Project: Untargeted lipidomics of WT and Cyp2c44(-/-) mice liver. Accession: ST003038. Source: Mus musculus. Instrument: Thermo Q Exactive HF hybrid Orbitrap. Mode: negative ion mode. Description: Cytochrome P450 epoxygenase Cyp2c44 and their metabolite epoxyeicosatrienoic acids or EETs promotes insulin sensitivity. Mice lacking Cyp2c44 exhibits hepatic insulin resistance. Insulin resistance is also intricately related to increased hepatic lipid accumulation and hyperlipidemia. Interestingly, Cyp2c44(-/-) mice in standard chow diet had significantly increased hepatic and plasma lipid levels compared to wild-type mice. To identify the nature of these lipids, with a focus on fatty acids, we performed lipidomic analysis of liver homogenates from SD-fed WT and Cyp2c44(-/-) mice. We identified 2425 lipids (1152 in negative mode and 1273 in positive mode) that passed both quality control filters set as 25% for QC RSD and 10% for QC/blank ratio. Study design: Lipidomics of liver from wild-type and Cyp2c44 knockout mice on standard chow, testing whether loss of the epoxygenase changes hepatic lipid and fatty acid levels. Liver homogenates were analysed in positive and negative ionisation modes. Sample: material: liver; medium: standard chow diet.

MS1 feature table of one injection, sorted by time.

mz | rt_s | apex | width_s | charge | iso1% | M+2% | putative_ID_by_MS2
201.077 | 89 | 1.6e6 | 10 | - | - | - | C9H13O5-
429.177 | 89 | 1.6e6 | 13 | 1 | 23 | - |
375.131 | 89 | 1.6e6 | 8 | - | - | - |
285.135 | 89 | 1.6e6 | 12 | - | - | - |
327.146 | 89 | 1.6e6 | 12 | - | - | - |
363.167 | 89 | 1.6e6 | 10 | - | - | - |
433.173 | 89 | 1.5e6 | 13 | - | - | - |
487.219 | 89 | 1.5e6 | 15 | - | - | - |
415.162 | 89 | 1.5e6 | 12 | 1 | 24 | - |
333.120 | 89 | 1.4e6 | 9 | - | - | - |
403.198 | 90 | 3.1e6 | 11 | 1 | 21 | - |
283.119 | 90 | 2.9e6 | 13 | 1 | 21 | - | C14H19O6-
431.193 | 90 | 2.7e6 | 13 | 1 | 24 | - | C20H31O10-
417.214 | 90 | 2.2e6 | 17 | 1 | 21 | - |
475.219 | 90 | 2.0e6 | 17 | 1 | 29 | - | C22H35O11-
445.209 | 90 | 1.9e6 | 19 | 1 | 23 | - |
215.093 | 90 | 1.7e6 | 12 | - | - | - |
435.188 | 90 | 1.7e6 | 14 | 1 | 21 | - | C19H31O11-
371.172 | 90 | 1.6e6 | 14 | 1 | 18 | - |
473.203 | 90 | 1.5e6 | 14 | 1 | 24 | - |
514.286 | 90 | 1.4e6 | 7 | 1 | 41 | - |
489.235 | 90 | 1.4e6 | 18 | 1 | 32 | - | C23H37O11-
459.224 | 92 | 1.9e6 | 18 | 1 | 27 | - | C22H35O10-
461.240 | 92 | 1.8e6 | 23 | 1 | 23 | - |
281.102 | 92 | 1.7e6 | 8 | - | - | - |
471.224 | 92 | 1.6e6 | 10 | 1 | 30 | - | C23H35O10-
429.214 | 92 | 1.6e6 | 25 | - | - | - |
361.188 | 92 | 1.6e6 | 13 | - | - | - |
463.220 | 92 | 1.5e6 | 17 | 1 | 24 | - |
213.114 | 93 | 3.6e7 | 7 | 1 | 11 | - | C11H17O4-
415.198 | 93 | 1.7e6 | 17 | 1 | 25 | - |
433.209 | 94 | 2.0e6 | 17 | 1 | 24 | - |
273.135 | 99 | 2.5e6 | 16 | - | - | - | C13H21O6-
447.224 | 99 | 2.1e6 | 18 | - | - | - |
477.235 | 99 | 1.9e6 | 17 | - | - | - | C22H37O11-
201.114 | 100 | 2.4e6 | 7 | - | - | - |
275.114 | 100 | 2.2e6 | 6 | - | - | - |
431.229 | 100 | 1.8e6 | 18 | 1 | 22 | - |
533.314 | 101 | 4.3e6 | 7 | 1 | 34 | 12 |
505.266 | 101 | 1.5e6 | 18 | 1 | 24 | - |
